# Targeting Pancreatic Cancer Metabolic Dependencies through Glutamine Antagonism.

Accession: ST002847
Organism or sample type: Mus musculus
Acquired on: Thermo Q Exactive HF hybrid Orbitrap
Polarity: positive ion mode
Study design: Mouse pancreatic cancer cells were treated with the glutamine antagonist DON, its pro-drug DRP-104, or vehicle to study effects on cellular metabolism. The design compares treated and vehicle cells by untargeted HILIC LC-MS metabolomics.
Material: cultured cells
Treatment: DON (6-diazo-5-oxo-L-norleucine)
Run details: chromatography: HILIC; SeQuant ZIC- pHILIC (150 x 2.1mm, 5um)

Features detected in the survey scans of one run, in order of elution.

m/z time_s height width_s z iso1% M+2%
232.154 327 2.4e5 27 1 11 -
213.095 327 2.2e5 37 - - -
215.094 327 1.5e5 58 - - -
239.139 327 1.4e5 137 - - -
183.101 327 1.3e5 35 - - -
302.916 327 1.1e5 9 - - -
78.061 327 8.0e4 9 - - -
304.915 327 5.9e4 4 - - -
193.133 329 9.1e4 131 - - -
121.966 329 7.5e4 4 - - -
138.066 329 3.6e4 19 - - -
121.969 329 3.5e4 25 - - -
727.544 329 3.4e4 29 - - -
121.988 330 1.3e5 5 - - -
78.071 330 8.9e4 14 - - -
78.060 330 8.1e4 15 - - -
122.009 330 7.4e4 26 - - -
121.985 331 1.1e5 13 - - -
705.589 331 1.0e5 48 - - -
212.040 331 9.7e4 9 - - -
124.039 331 9.5e4 26 - - -
152.082 331 4.7e4 21 - - -
121.983 333 1.3e5 5 - - -
122.005 333 1.0e5 8 - - -
78.082 333 9.7e4 7 - - -
78.048 333 4.0e4 10 - - -
289.640 333 3.5e4 14 - - -
384.220 334 5.2e4 83 - - -
78.071 337 9.0e4 8 - - -
78.083 337 8.4e4 8 - - -
487.948 337 6.8e4 31 - - -
211.098 337 4.9e4 13 - - -
113.035 338 2.1e5 14 - - -
121.964 338 1.1e5 26 - - -
88.076 338 1.0e5 52 - - -
301.497 338 5.7e4 8 - - -
282.190 338 5.3e4 29 - - -
228.123 338 3.9e4 107 - - -
78.082 339 9.3e4 10 - - -
189.123 341 8.6e4 37 - - -
78.083 344 9.6e4 9 - - -
78.070 344 7.0e4 21 - - -
78.083 346 6.4e4 6 - - -
78.094 346 4.4e4 8 - - -
269.160 347 4.3e4 34 - - -
217.107 347 3.9e4 80 - - -
122.005 350 1.1e5 10 - - -
78.058 350 1.0e5 6 - - -
78.069 350 9.2e4 5 - - -
219.134 350 5.2e4 39 - - -
104.107 351 1.5e5 161 - - -
121.984 351 1.4e5 8 - - -
479.190 351 1.3e5 21 1 20 -
78.081 351 9.9e4 6 - - -
125.107 351 5.5e4 17 - - -
269.100 351 5.3e4 27 - - -
78.048 351 3.9e4 34 - - -
822.633 351 3.8e4 18 - - -
211.984 351 3.8e4 12 - - -
212.040 352 1.1e5 8 - - -
212.828 352 3.5e4 37 - - -
78.080 353 7.6e4 8 - - -
817.705 353 3.7e4 140 - - -
121.982 355 1.0e5 5 - - -
78.079 355 5.7e4 12 - - -
214.101 355 5.0e4 36 - - -
121.980 355 4.7e4 17 - - -
122.005 356 8.7e4 8 - - -
78.058 356 5.4e4 30 - - -
78.068 356 4.3e4 9 - - -
121.985 357 1.2e5 11 - - -
256.299 357 5.7e4 120 - - -
212.149 359 9.7e4 8 - - -
286.310 359 3.4e4 95 - - -
215.094 360 1.2e5 21 - - -
121.962 360 9.4e4 7 - - -
78.059 360 8.3e4 12 - - -
191.048 360 4.8e4 25 - - -
122.001 360 3.4e4 33 - - -
844.674 360 3.4e4 51 - - -
176.037 361 8.0e4 30 - - -
260.160 361 4.4e4 34 - - -
78.047 361 3.7e4 13 - - -
184.097 361 3.5e4 7 - - -
78.081 363 8.7e4 12 - - -
121.963 364 1.0e5 16 - - -
258.108 364 3.5e4 17 - - -
78.082 365 9.4e4 11 - - -
213.095 367 2.4e5 10 - - -
78.059 367 9.7e4 20 - - -
122.007 367 9.0e4 36 - - -
239.175 368 9.6e4 40 - - -
88.076 368 8.9e4 9 - - -
78.070 368 8.7e4 12 - - -
136.023 368 4.6e4 16 - - -
366.210 368 3.8e4 47 - - -
119.035 369 4.9e4 19 - - -
132.102 369 3.8e4 62 - - -
180.044 370 4.8e4 34 - - -
78.048 370 4.4e4 20 - - -
121.940 370 3.5e4 24 - - -
202.107 372 1.9e5 24 - - -
137.059 372 1.7e5 16 - - -
78.082 372 1.0e5 34 - - -
115.123 372 4.7e4 36 - - -
121.964 373 7.3e4 9 - - -
761.622 373 6.6e4 18 - - -
121.986 374 1.3e5 8 - - -
88.076 374 9.6e4 19 - - -
347.149 374 7.0e4 16 - - -
362.982 374 3.6e4 18 - - -
78.082 376 8.9e4 9 - - -
303.924 376 6.0e4 53 - - -
204.123 376 3.6e4 26 - - -
121.984 377 1.2e5 6 - - -
242.099 377 1.0e5 23 - - -
184.097 377 6.9e4 26 - - -
212.153 377 6.2e4 11 - - -
171.149 379 2.7e5 55 - - -
214.180 379 3.6e4 59 - - -
95.086 380 3.9e4 50 - - -
215.139 382 1.8e5 38 - - -
121.986 382 7.9e4 6 - - -
152.056 382 4.2e4 34 - - -
128.071 383 9.7e4 24 - - -
198.087 383 5.8e4 22 - - -
182.056 384 5.0e4 19 - - -
211.982 384 4.4e4 45 - - -
212.150 385 1.2e5 20 - - -
353.115 385 1.0e5 29 1 25 -
182.060 385 3.5e4 16 - - -
213.095 387 2.2e5 18 - - -
166.072 387 1.9e5 20 - - -
172.116 387 1.7e5 269 - - -
178.053 387 4.8e4 19 - - -
74.061 388 8.4e4 9 - - -
219.142 388 7.7e4 23 - - -
763.600 388 6.7e4 13 1 31 -
212.206 388 4.7e4 53 - - -
578.272 388 3.9e4 61 - - -
90.055 389 1.3e5 26 - - -
276.126 389 4.9e4 21 - - -
370.153 389 4.7e4 21 - - -
78.070 391 9.5e4 29 - - -
532.438 391 6.4e4 144 - - -
617.360 391 6.2e4 28 1 43 -
289.640 391 3.8e4 28 - - -
761.622 392 6.1e4 57 - - -
230.248 392 4.0e4 48 - - -
228.207 392 3.9e4 32 - - -
255.144 392 3.6e4 35 - - -
86.061 395 8.8e4 39 - - -
212.828 395 4.9e4 57 - - -
192.086 395 4.8e4 17 - - -
241.154 397 2.9e5 23 1 14 -
78.070 397 1.1e5 12 - - -
78.059 397 1.0e5 10 - - -
175.107 397 5.0e4 10 - - -
229.154 397 4.7e4 15 - - -
740.554 397 4.5e4 48 - - -
289.040 397 4.0e4 9 - - -
215.102 397 3.7e4 56 - - -
112.112 397 3.4e4 11 - - -
212.151 398 1.9e5 17 - - -
78.082 398 8.6e4 25 - - -
122.007 400 1.3e5 10 - - -
78.058 400 1.2e5 8 - - -
298.114 400 4.6e4 15 - - -
315.300 400 4.4e4 60 - - -
122.029 400 4.0e4 44 - - -
121.985 401 1.8e5 14 - - -
121.961 401 1.3e5 6 - - -
78.082 401 1.2e5 12 - - -
158.081 401 4.8e4 25 - - -
121.939 401 4.1e4 10 - - -
122.005 403 1.4e5 6 - - -
78.081 403 1.2e5 23 - - -
88.076 403 9.9e4 17 - - -
78.046 403 4.1e4 42 - - -
531.406 403 4.0e4 69 - - -
777.647 403 3.8e4 118 - - -
757.554 403 3.6e4 79 - - -
198.123 403 3.4e4 39 - - -
787.666 404 2.4e5 229 1 58 -
300.289 404 2.0e5 54 - - -
245.076 404 1.6e5 16 - - -
78.071 404 1.4e5 6 - - -
121.963 404 1.4e5 32 - - -
786.652 404 7.7e4 70 - - -
267.058 404 7.1e4 12 - - -
478.145 404 6.3e4 21 - - -
754.534 404 6.3e4 30 - - -
122.030 404 4.8e4 11 - - -
422.183 404 4.2e4 21 - - -
130.086 404 3.9e4 24 - - -
211.424 404 3.8e4 30 - - -
646.611 404 3.6e4 20 - - -
158.117 404 3.4e4 25 - - -
149.060 406 2.6e5 17 - - -
121.987 406 2.4e5 14 - - -
91.055 406 2.1e5 19 - - -
194.084 406 1.9e5 263 - - -
122.009 406 1.7e5 7 - - -
121.964 406 1.6e5 9 - - -
190.086 406 1.3e5 18 - - -
120.104 406 1.2e5 8 - - -
166.124 406 1.1e5 8 - - -
78.094 406 7.9e4 11 - - -
795.605 406 7.0e4 23 - - -
129.131 406 5.7e4 15 - - -
706.592 406 5.0e4 24 - - -
105.070 406 3.8e4 17 - - -
707.576 406 3.5e4 24 - - -
313.284 406 3.5e4 25 - - -
749.622 408 2.0e5 123 - - -
78.071 408 1.8e5 9 - - -
107.049 408 1.8e5 15 - - -
114.073 408 1.0e5 15 - - -
176.155 408 7.4e4 14 - - -
211.983 408 5.6e4 46 - - -
122.002 408 5.2e4 25 - - -
128.107 408 5.0e4 20 - - -
190.107 408 4.8e4 67 - - -
78.036 408 4.1e4 12 - - -
745.556 408 4.0e4 25 - - -
77.039 408 3.9e4 16 - - -
100.112 408 3.9e4 44 - - -
816.606 408 3.7e4 22 - - -
124.085 409 2.4e5 17 - - -
131.049 409 2.3e5 15 - - -
78.060 409 2.0e5 11 - - -
121.966 409 1.9e5 11 - - -
121.942 409 7.1e4 24 - - -
129.078 409 6.4e4 13 - - -
121.078 409 6.2e4 12 - - -
835.663 409 5.1e4 21 1 63 -
846.655 409 4.8e4 21 - - -
70.066 409 4.4e4 22 - - -
93.070 409 4.3e4 20 - - -
842.621 409 4.2e4 34 - - -
798.538 409 4.1e4 9 - - -
137.016 411 2.4e5 6 - - -
487.954 411 1.4e5 12 - - -
166.047 411 1.3e5 13 - - -
120.057 411 1.2e5 9 - - -
167.083 411 9.2e4 15 - - -
199.116 411 8.5e4 13 - - -
110.078 411 6.0e4 17 - - -
823.659 411 5.0e4 19 - - -
213.041 411 4.6e4 20 - - -
166.164 411 4.3e4 15 - - -
93.786 411 3.4e4 45 - - -
122.009 412 2.0e5 23 - - -
152.107 412 1.7e5 16 - - -
140.079 412 1.5e5 19 - - -
158.090 412 1.4e5 16 - - -
166.125 412 1.0e5 10 - - -
120.105 412 9.7e4 10 - - -
78.049 412 8.4e4 13 - - -
78.095 412 8.0e4 10 - - -
98.078 412 7.3e4 16 - - -
178.117 412 6.7e4 19 - - -
78.077 412 6.1e4 25 - - -
119.073 412 4.1e4 12 - - -
121.988 413 2.4e5 12 - - -
78.083 413 1.9e5 7 - - -
78.072 413 1.5e5 8 - - -
121.999 413 7.9e4 23 - - -
137.537 413 7.3e4 16 - - -
122.031 413 6.8e4 18 - - -
129.132 413 5.8e4 6 - - -
311.147 413 5.0e4 18 - - -
212.208 413 5.0e4 13 - - -
735.606 413 3.9e4 25 - - -
78.037 413 3.9e4 82 - - -
78.117 413 3.8e4 20 - - -
97.076 413 3.4e4 12 - - -
119.035 415 2.4e5 7 - - -
137.074 415 2.1e5 7 - - -
78.078 415 7.8e4 20 - - -
78.058 415 7.6e4 16 - - -
78.048 415 7.3e4 31 - - -
78.090 415 5.1e4 26 - - -
330.059 415 4.1e4 17 - - -
122.017 415 3.5e4 72 - - -
132.065 416 2.2e5 26 - - -
78.061 416 1.9e5 13 - - -
78.083 416 1.9e5 7 - - -
137.103 416 1.7e5 8 - - -
78.072 416 1.7e5 14 - - -
212.040 416 1.6e5 34 - - -
136.666 416 1.2e5 18 - - -
137.427 416 1.1e5 17 - - -
162.076 416 9.6e4 31 - - -
121.992 416 7.9e4 14 - - -
142.086 416 6.5e4 145 - - -
294.154 416 5.7e4 16 - - -
122.015 416 4.7e4 17 - - -
488.129 416 4.6e4 27 - - -
748.580 416 4.2e4 154 - - -
721.555 416 3.8e4 10 - - -
93.785 416 3.5e4 42 - - -
121.986 417 2.9e5 11 - - -
121.963 417 2.2e5 5 - - -
78.082 417 1.8e5 8 - - -
136.556 417 1.3e5 21 - - -
137.538 417 1.3e5 22 - - -
78.094 417 9.1e4 9 - - -
144.065 417 7.9e4 24 - - -
137.063 417 7.8e4 17 - - -
137.025 417 6.7e4 17 - - -
336.325 417 4.2e4 22 - - -
67.030 417 4.0e4 17 - - -
792.587 417 3.8e4 84 - - -
78.060 419 1.5e5 14 - - -
487.950 419 1.4e5 25 - - -
88.076 419 1.1e5 16 - - -
239.994 419 8.3e4 22 - - -
94.040 419 8.0e4 17 - - -
78.049 419 6.2e4 34 - - -
789.674 419 4.0e4 105 - - -
121.919 419 3.9e4 68 - - -
74.061 419 3.5e4 8 - - -
295.065 420 2.4e5 15 - - -
273.083 420 2.2e5 13 1 14 -
121.984 420 2.0e5 6 - - -
122.007 420 1.0e5 22 - - -
136.668 420 8.2e4 14 - - -
137.425 420 8.1e4 15 - - -
200.054 420 7.3e4 14 - - -
78.076 420 6.4e4 9 - - -
121.996 420 6.2e4 12 - - -
151.061 420 6.1e4 21 - - -
216.865 420 4.5e4 25 - - -
121.964 421 2.0e5 16 - - -
78.071 421 1.7e5 8 - - -
175.002 423 2.2e5 16 - - -
136.988 423 1.6e5 9 - - -
178.072 423 9.9e4 22 - - -
136.697 423 8.4e4 19 - - -
137.396 423 8.0e4 14 - - -
137.065 423 6.1e4 19 - - -
120.066 423 5.3e4 21 - - -
487.773 423 4.3e4 24 - - -
754.571 423 4.3e4 34 - - -
78.087 423 4.1e4 34 - - -
121.972 423 3.6e4 27 - - -
102.055 423 3.4e4 22 - - -
121.993 424 7.7e4 20 - - -
763.600 424 6.3e4 9 - - -
370.114 424 5.7e4 19 - - -
241.992 424 4.6e4 16 - - -
181.010 424 4.1e4 13 - - -
218.092 424 4.0e4 12 - - -
145.985 425 1.5e5 49 - - -
78.072 425 1.3e5 17 - - -
78.084 425 1.2e5 7 - - -
78.063 425 9.7e4 13 - - -
240.108 425 6.8e4 17 - - -
302.304 425 4.7e4 32 - - -
392.286 425 3.9e4 46 - - -
78.082 426 1.3e5 9 - - -
78.071 426 1.2e5 7 - - -
362.085 426 3.7e4 16 - - -
301.292 426 3.4e4 51 - - -
121.965 428 1.4e5 11 - - -
200.237 428 1.1e5 52 - - -
78.060 428 1.1e5 7 - - -
262.165 428 7.2e4 21 - - -
246.144 428 3.7e4 27 - - -
113.107 428 3.6e4 12 - - -
214.180 428 3.5e4 121 - - -
268.103 428 3.4e4 22 - - -
121.987 429 1.8e5 14 - - -
78.083 429 1.6e5 15 - - -
122.009 429 1.6e5 28 - - -
137.104 429 1.5e5 20 - - -
137.076 429 1.4e5 12 - - -
212.206 429 5.6e4 43 - - -
824.649 429 3.9e4 37 - - -
121.989 431 1.6e5 12 - - -
121.966 431 1.1e5 7 - - -
146.027 431 4.0e4 13 - - -
211.153 432 6.0e4 41 - - -
213.043 432 4.8e4 33 - - -
268.140 433 2.2e5 12 1 16 -
275.157 433 7.2e4 12 - - -
212.126 433 4.1e4 13 - - -
78.082 435 1.1e5 7 - - -
121.985 436 1.6e5 9 - - -
122.007 436 1.2e5 6 - - -
121.963 436 1.2e5 9 - - -
83.061 436 8.0e4 46 - - -
121.941 436 4.1e4 12 - - -
95.086 436 3.4e4 33 - - -
121.984 437 1.7e5 8 - - -
174.076 437 1.1e5 19 - - -
122.006 437 1.0e5 5 - - -
228.097 437 8.3e4 18 - - -
212.038 438 1.9e5 17 - - -
